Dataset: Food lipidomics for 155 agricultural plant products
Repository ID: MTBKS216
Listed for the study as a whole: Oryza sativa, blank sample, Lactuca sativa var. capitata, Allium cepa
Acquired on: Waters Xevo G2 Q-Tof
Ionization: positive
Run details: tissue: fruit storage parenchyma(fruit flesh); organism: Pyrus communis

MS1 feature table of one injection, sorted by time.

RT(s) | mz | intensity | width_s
590 | 714.510 | 3.3e2 | 7
591 | 139.127 | 3.7e2 | 6
591 | 151.126 | 7.6e2 | 2
591 | 209.084 | 7.4e2 | 2
591 | 235.168 | 4.4e2 | 2
591 | 413.264 | 3.6e2 | 1
591 | 970.878 | 7.0e2 | 2
591 | 128.108 | 6.4e2 | 1
591 | 934.853 | 3.5e2 | 2
591 | 710.475 | 2.4e2 | 2
592 | 188.961 | 5.8e2 | 3
592 | 139.120 | 3.7e2 | 2
592 | 199.167 | 3.2e2 | 2
592 | 690.513 | 3.9e2 | 2
592 | 151.121 | 3.7e2 | 2
593 | 338.346 | 4.5e2 | 5
593 | 114.090 | 2.8e2 | 5
593 | 158.156 | 4.2e2 | 2
593 | 155.121 | 3.8e2 | 2
593 | 190.957 | 7.6e2 | 6
594 | 142.126 | 2.7e2 | 2
594 | 167.036 | 3.2e2 | 4
594 | 906.870 | 3.2e2 | 2
594 | 907.860 | 3.3e2 | 2
595 | 158.153 | 4.1e2 | 2
595 | 392.289 | 5.4e2 | 4
595 | 427.373 | 3.3e2 | 1
595 | 199.173 | 5.5e2 | 2
596 | 139.126 | 4.3e2 | 3
596 | 190.955 | 5.7e2 | 1
596 | 171.147 | 5.6e2 | 4
596 | 142.122 | 3.7e2 | 1
597 | 219.181 | 2.6e2 | 3
597 | 147.930 | 6.7e2 | 2
597 | 155.118 | 5.4e2 | 3
597 | 156.139 | 2.8e2 | 2
598 | 241.196 | 3.6e2 | 2
598 | 338.351 | 2.7e2 | 1
598 | 688.492 | 2.6e2 | 1
598 | 158.153 | 5.6e2 | 1
598 | 958.874 | 5.2e2 | 2
598 | 183.148 | 5.0e2 | 5
598 | 111.093 | 3.1e2 | 10
599 | 199.169 | 3.6e2 | 2
599 | 413.266 | 3.2e2 | 4
599 | 279.155 | 3.6e2 | 2
599 | 251.185 | 2.3e2 | 2
599 | 338.342 | 4.9e2 | 4
599 | 427.387 | 3.2e2 | 3
599 | 958.889 | 2.9e2 | 2
599 | 170.155 | 2.6e2 | 4
600 | 167.036 | 3.9e2 | 3
600 | 690.512 | 4.3e2 | 2
600 | 165.140 | 2.9e2 | 3
601 | 427.381 | 4.7e2 | 5
601 | 156.139 | 3.9e2 | 2
601 | 205.089 | 3.0e2 | 2
601 | 128.108 | 5.7e2 | 8
601 | 129.104 | 3.8e2 | 3
601 | 142.124 | 3.3e2 | 3
601 | 219.180 | 2.4e2 | 4
601 | 714.509 | 2.3e2 | 2
602 | 301.216 | 7.1e2 | 3
602 | 125.110 | 3.5e2 | 2
602 | 710.471 | 3.4e2 | 1
602 | 898.805 | 2.4e2 | 2
603 | 392.291 | 4.5e2 | 1
603 | 139.121 | 2.6e2 | 1
603 | 155.120 | 6.2e2 | 3
603 | 183.145 | 4.1e2 | 2
603 | 167.039 | 3.1e2 | 3
603 | 782.564 | 2.4e2 | 2
603 | 784.588 | 3.7e2 | 2
603 | 688.468 | 3.7e2 | 2
604 | 183.150 | 6.4e2 | 12
604 | 392.299 | 3.0e2 | 1
604 | 260.204 | 2.7e2 | 2
604 | 128.110 | 5.8e2 | 2
604 | 338.337 | 4.9e2 | 2
604 | 301.209 | 4.6e2 | 2
604 | 241.203 | 4.5e2 | 2
605 | 427.376 | 6.3e2 | 3
605 | 1059.013 | 4.6e2 | 4
605 | 129.102 | 4.2e2 | 3
605 | 428.380 | 3.1e2 | 2
605 | 139.118 | 2.7e2 | 2
605 | 450.356 | 2.3e2 | 9
605 | 171.145 | 6.5e2 | 1
605 | 158.157 | 3.4e2 | 2
605 | 207.164 | 2.4e2 | 3
605 | 392.288 | 4.2e2 | 2
605 | 338.345 | 3.7e2 | 2
605 | 125.111 | 2.6e2 | 2
606 | 984.884 | 6.2e2 | 4
606 | 279.163 | 3.5e2 | 3
606 | 151.128 | 2.9e2 | 3
606 | 279.154 | 3.9e2 | 2
606 | 114.094 | 3.8e2 | 2
606 | 301.215 | 3.8e2 | 3
607 | 147.923 | 3.9e2 | 2
607 | 688.490 | 3.9e2 | 1
607 | 151.098 | 3.2e2 | 1
607 | 1059.998 | 5.4e2 | 4
607 | 151.121 | 3.8e2 | 4
607 | 1026.932 | 2.6e2 | 4
607 | 139.124 | 5.3e2 | 8
607 | 188.961 | 8.2e2 | 5
607 | 142.121 | 2.3e2 | 3
608 | 984.896 | 7.9e2 | 2
608 | 170.153 | 3.2e2 | 1
608 | 191.069 | 2.8e2 | 2
608 | 165.137 | 2.3e2 | 2
608 | 391.297 | 5.9e2 | 2
608 | 129.101 | 3.1e2 | 2
608 | 450.347 | 2.3e2 | 3
608 | 710.477 | 3.4e2 | 4
608 | 111.093 | 2.4e2 | 2
608 | 427.373 | 4.4e2 | 3
608 | 129.111 | 2.7e2 | 2
608 | 251.183 | 2.6e2 | 2
609 | 688.478 | 2.5e2 | 3
609 | 125.108 | 6.6e2 | 2
609 | 167.037 | 2.5e2 | 2
610 | 129.104 | 4.3e2 | 1
610 | 784.583 | 4.1e2 | 1
610 | 142.124 | 3.3e2 | 1
610 | 852.819 | 2.8e2 | 2
610 | 171.151 | 5.1e2 | 1
610 | 209.082 | 4.3e2 | 5
610 | 167.034 | 3.3e2 | 2
610 | 219.173 | 3.3e2 | 1
610 | 392.289 | 6.9e2 | 2
610 | 199.166 | 2.5e2 | 3
611 | 114.093 | 4.8e2 | 3
611 | 858.822 | 3.1e2 | 4
611 | 263.199 | 2.7e2 | 2
611 | 688.470 | 2.5e2 | 2
611 | 716.517 | 2.3e2 | 3
612 | 183.152 | 5.9e2 | 4
613 | 207.160 | 4.0e2 | 7
613 | 128.106 | 6.7e2 | 1
613 | 207.166 | 3.2e2 | 4
613 | 279.165 | 2.6e2 | 3
613 | 170.153 | 2.5e2 | 2
613 | 156.144 | 2.4e2 | 3
613 | 151.121 | 5.0e2 | 4
614 | 155.114 | 6.6e2 | 2
614 | 125.109 | 4.5e2 | 3
614 | 155.121 | 4.4e2 | 2
614 | 279.156 | 3.2e2 | 4
615 | 301.213 | 3.9e2 | 3
615 | 137.107 | 2.6e2 | 2
615 | 139.126 | 3.6e2 | 3
615 | 219.174 | 3.4e2 | 2
615 | 207.129 | 2.7e2 | 1
616 | 935.869 | 2.3e2 | 2
616 | 794.786 | 4.7e2 | 2
616 | 125.105 | 3.6e2 | 5
616 | 167.042 | 2.9e2 | 2
616 | 782.566 | 5.9e2 | 1
616 | 165.138 | 2.9e2 | 2
617 | 129.104 | 4.1e2 | 5
617 | 125.111 | 3.9e2 | 2
617 | 251.182 | 3.4e2 | 1
617 | 279.159 | 4.1e2 | 4
617 | 167.030 | 2.8e2 | 2
617 | 795.779 | 2.5e2 | 2
617 | 794.762 | 4.2e2 | 2
617 | 338.338 | 2.4e2 | 2
618 | 714.498 | 5.2e2 | 1
618 | 167.038 | 4.7e2 | 5
618 | 450.363 | 2.7e2 | 1
618 | 137.106 | 2.4e2 | 2
619 | 171.145 | 3.6e2 | 2
619 | 782.581 | 3.2e2 | 1
619 | 909.862 | 2.7e2 | 2
619 | 207.155 | 2.5e2 | 2
619 | 190.959 | 8.0e2 | 6
619 | 125.106 | 4.6e2 | 2
619 | 219.178 | 2.3e2 | 3
620 | 151.121 | 5.5e2 | 2
620 | 279.166 | 3.4e2 | 3
620 | 111.089 | 2.3e2 | 2
620 | 392.290 | 5.1e2 | 4
621 | 142.119 | 4.9e2 | 2
621 | 450.356 | 2.4e2 | 1
621 | 171.150 | 6.4e2 | 10
621 | 155.119 | 3.2e2 | 8
621 | 419.310 | 2.7e2 | 2
621 | 149.026 | 7.0e2 | 4
621 | 338.342 | 2.6e2 | 3
621 | 131.036 | 2.3e2 | 1
622 | 710.487 | 2.6e2 | 6
622 | 111.093 | 3.4e2 | 3
622 | 170.131 | 7.3e2 | 2
622 | 147.925 | 6.7e2 | 1
623 | 129.107 | 3.8e2 | 2
623 | 199.170 | 3.0e2 | 2
623 | 1032.950 | 2.6e2 | 1
623 | 170.122 | 4.7e2 | 2
